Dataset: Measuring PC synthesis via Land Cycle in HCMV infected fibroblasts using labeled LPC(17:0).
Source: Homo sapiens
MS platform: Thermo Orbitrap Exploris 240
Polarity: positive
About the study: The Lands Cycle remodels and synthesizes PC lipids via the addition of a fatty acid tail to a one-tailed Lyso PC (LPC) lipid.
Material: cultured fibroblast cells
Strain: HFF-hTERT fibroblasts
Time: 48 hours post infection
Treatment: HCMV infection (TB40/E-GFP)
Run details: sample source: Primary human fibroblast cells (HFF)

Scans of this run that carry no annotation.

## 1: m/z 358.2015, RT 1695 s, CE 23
326.954	100
271.134	98
89.135	86
112.796	86
81.782	84
87.411	81
109.219	80
90.646	78
58.209	78
202.338	77
89.693	71

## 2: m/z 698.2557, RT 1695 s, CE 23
295.103	100
221.085	73
369.122	66
239.096	40
443.126	38
173.832	36
458.259	34
513.761	31
234.249	31
113.091	30

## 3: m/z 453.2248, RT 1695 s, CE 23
453.222	100
329.898	67
416.926	63
428.325	62

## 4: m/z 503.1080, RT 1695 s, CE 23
415.037	100
299.062	99
281.051	49
358.988	31
450.410	28
248.878	24

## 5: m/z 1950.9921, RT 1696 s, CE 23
334.516	100
237.595	95
756.375	93
1030.479	93
225.721	91
180.267	90
292.862	87
670.006	87
785.979	82
797.065	80

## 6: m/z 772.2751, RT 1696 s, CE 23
297.160	100
185.868	99
679.845	98
498.934	92
145.167	88

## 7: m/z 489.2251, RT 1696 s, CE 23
489.225	100
181.122	7
169.802	7
219.129	7
53.053	7
61.981	7
56.964	7

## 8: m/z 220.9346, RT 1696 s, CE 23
90.977	100
88.978	29
83.084	26
61.046	25
64.919	24
127.105	23

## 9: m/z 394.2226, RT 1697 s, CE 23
114.989	100
253.908	98
59.991	97
385.039	89
175.091	89

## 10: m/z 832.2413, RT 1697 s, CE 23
355.070	100
299.062	22
221.085	17
429.091	14
225.044	12
281.051	11
149.045	11
239.095	11
107.967	10
503.105	10
415.037	9
359.028	9
623.317	7
444.029	7
124.855	7
115.083	7
294.044	7
103.068	7
241.826	6

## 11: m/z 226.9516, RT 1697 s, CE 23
61.813	100
66.486	94
60.944	93
54.930	92
192.522	90
65.446	86
102.299	86
74.703	84
183.522	82

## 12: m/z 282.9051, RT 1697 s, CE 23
185.004	100
255.121	96
123.164	78
259.139	75

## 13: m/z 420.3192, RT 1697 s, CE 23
79.945	100
300.121	96
92.602	92
188.336	91
104.556	84
74.108	83
60.517	83
216.681	83
196.375	79

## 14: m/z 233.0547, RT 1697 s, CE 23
233.054	100
85.074	10
96.067	8
116.951	8
197.130	8
50.915	8

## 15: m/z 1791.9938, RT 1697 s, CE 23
937.015	100
1493.817	96
1109.433	91
866.332	90
1674.792	88
793.948	81
444.260	81
291.503	80
204.944	79
1084.344	79
191.569	79

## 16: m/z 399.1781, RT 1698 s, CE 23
399.178	100
215.088	2
80.988	2
267.851	2
70.064	2

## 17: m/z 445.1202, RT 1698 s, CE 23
202.066	100
437.083	64
180.204	60
134.028	58
78.997	57
331.221	56
135.154	54
68.088	53

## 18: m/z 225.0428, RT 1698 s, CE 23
225.043	100
58.897	48

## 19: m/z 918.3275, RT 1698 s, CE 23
726.509	100
466.853	95
831.905	94
486.928	88
549.581	87
162.002	86
560.045	84
487.042	83
262.868	81

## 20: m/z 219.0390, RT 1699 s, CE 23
219.039	100
202.066	30
184.123	17
114.120	16
81.104	15

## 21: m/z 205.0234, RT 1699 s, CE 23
205.023	100
88.978	17
152.918	9

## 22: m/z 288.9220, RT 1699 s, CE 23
220.934	100
90.977	62
188.225	35
266.997	34
169.180	34
70.932	34
108.973	33
226.230	33
75.095	32

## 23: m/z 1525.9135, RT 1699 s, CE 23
399.069	100
781.090	93
261.871	90
749.274	87
228.937	84
872.369	83
444.491	81

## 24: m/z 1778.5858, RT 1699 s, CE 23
594.806	100
367.411	100
1179.485	100
1018.008	98
909.096	95
157.086	94
152.736	91
439.205	87
266.966	82
690.856	81

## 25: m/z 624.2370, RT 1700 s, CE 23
239.095	100
422.145	94
354.115	91
531.596	89
94.020	85
333.298	75
187.130	74
114.920	71
114.073	71
86.016	69

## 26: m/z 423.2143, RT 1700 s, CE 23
423.216	100
249.257	18
61.938	18
176.027	15
84.022	14
181.876	14
405.032	14
356.407	14
100.057	13

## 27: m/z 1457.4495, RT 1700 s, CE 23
913.920	100
499.314	82
263.923	80
183.984	76
152.185	74

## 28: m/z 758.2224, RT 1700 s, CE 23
299.062	100
429.088	61
503.107	58
355.070	55
415.037	41
359.028	36
281.052	24
167.056	17
221.085	16
239.095	16
225.043	10
341.019	8
295.104	7
697.595	6
758.218	6
344.977	6
159.957	5
146.910	5
85.056	5
200.889	5
91.058	5

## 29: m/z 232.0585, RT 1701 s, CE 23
232.058	100
150.534	28
72.544	25
207.247	24
88.600	24
102.230	24
116.294	21

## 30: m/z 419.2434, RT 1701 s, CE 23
67.057	100
286.951	87
96.987	83
112.036	82
235.896	80

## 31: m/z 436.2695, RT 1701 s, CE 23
53.399	100
118.397	96
62.599	95
123.078	94
53.442	93
94.224	92
66.307	84
69.137	84
82.713	82
56.663	78

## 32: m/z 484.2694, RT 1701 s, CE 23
146.161	100
64.060	99
256.809	98
457.385	95
209.201	94
217.247	89
185.952	83

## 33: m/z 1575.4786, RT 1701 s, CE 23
336.376	100
435.131	99
1238.192	96
210.088	95
233.708	94
156.721	93
837.954	89
1180.182	86
1214.935	84
163.597	81
186.582	80
198.566	78

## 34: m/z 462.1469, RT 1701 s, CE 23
304.371	100
201.071	99
74.975	86
415.325	83
309.702	81
446.402	77
59.961	73
356.159	72

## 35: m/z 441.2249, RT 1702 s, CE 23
441.224	100
222.124	5
301.837	5
69.083	4

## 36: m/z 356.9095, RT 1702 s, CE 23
116.528	100
101.477	98
237.713	90
78.726	89
118.652	87
73.129	84

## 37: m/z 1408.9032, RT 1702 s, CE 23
956.538	100
475.663	95
211.776	91
873.407	85

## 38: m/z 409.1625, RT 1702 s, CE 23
409.162	100
336.804	36
60.046	26
146.007	25
180.900	25
83.874	24
354.904	24

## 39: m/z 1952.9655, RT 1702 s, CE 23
1277.047	100
1195.018	92
192.927	83
1201.651	83
165.040	82
624.102	79
1765.783	77
423.215	76
150.816	74
251.315	74
268.777	70

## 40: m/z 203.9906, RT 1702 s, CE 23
203.991	100
134.953	15
52.003	14
63.067	13

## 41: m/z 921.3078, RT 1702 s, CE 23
107.967	100
311.236	88
866.398	85
103.126	83
535.787	83
623.115	80
197.181	78
189.151	75
194.176	74
124.869	74
312.106	74
322.345	70
390.263	70
233.950	68

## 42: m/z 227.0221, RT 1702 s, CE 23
203.085	100
115.907	16
103.885	16
178.029	14
140.006	14
56.087	13

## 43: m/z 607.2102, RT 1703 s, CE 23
293.050	100
108.104	94
187.192	89
75.910	89
309.848	87
466.323	86

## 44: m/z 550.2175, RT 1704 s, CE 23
138.397	100
447.074	79
510.853	78
165.423	76
66.265	75
64.822	75

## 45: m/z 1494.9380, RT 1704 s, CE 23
495.271	100
826.453	97
300.318	94
204.963	91
513.889	90
155.818	87
474.864	87

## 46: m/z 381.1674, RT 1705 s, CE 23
381.167	100
328.810	7
209.004	7
359.193	6
332.878	6
75.034	6
102.875	6

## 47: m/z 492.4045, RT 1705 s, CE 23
88.978	100
72.888	78
445.876	77
403.056	75
56.960	74
82.093	73

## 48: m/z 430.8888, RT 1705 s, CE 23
174.056	100
428.268	99
146.810	96
118.094	91
110.139	90
374.185	86

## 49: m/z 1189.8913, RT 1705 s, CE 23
202.089	100
202.066	86
943.288	67
776.716	60
543.292	56
485.238	54
538.374	53
381.672	53

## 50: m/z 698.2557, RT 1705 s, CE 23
295.103	100
221.084	93
369.123	77
250.242	48
670.828	46
79.007	45
236.882	45

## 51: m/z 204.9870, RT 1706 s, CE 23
204.987	100
88.978	19
50.063	9
52.073	8

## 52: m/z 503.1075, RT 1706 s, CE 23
299.062	100
415.036	61
149.045	35
281.051	21
489.262	19
175.081	19
361.084	18
149.038	18
95.947	18

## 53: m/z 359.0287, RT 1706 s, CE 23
80.055	100
248.737	94
290.842	91
214.126	90
209.252	86
101.029	81

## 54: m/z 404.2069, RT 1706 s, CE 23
225.689	100
109.449	85
166.334	83
72.317	81
221.011	78
55.570	77
71.197	76
73.801	75
341.122	75
93.505	75
56.001	68

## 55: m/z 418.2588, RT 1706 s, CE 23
79.023	100
86.040	96
299.872	92
157.953	85
228.934	85
228.254	81
247.924	81
273.073	81
371.707	80

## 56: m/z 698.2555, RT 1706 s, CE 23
250.076	100
144.523	81
202.772	81
89.690	78
90.248	76
84.535	74
82.290	73
77.715	66
85.546	65

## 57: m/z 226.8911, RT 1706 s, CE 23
225.212	100
77.800	99
202.205	92
184.182	91
139.372	88
213.471	80
103.421	80
62.202	77

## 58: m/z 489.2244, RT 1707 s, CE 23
489.225	100
250.175	11
413.456	11
430.898	9
203.071	9
336.929	8
215.210	8

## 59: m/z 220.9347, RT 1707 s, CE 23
90.977	100
153.204	24
62.721	23
50.541	22
168.520	22
62.376	22
54.395	22
84.562	21

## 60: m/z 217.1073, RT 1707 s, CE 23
217.106	100
155.070	73
53.900	41
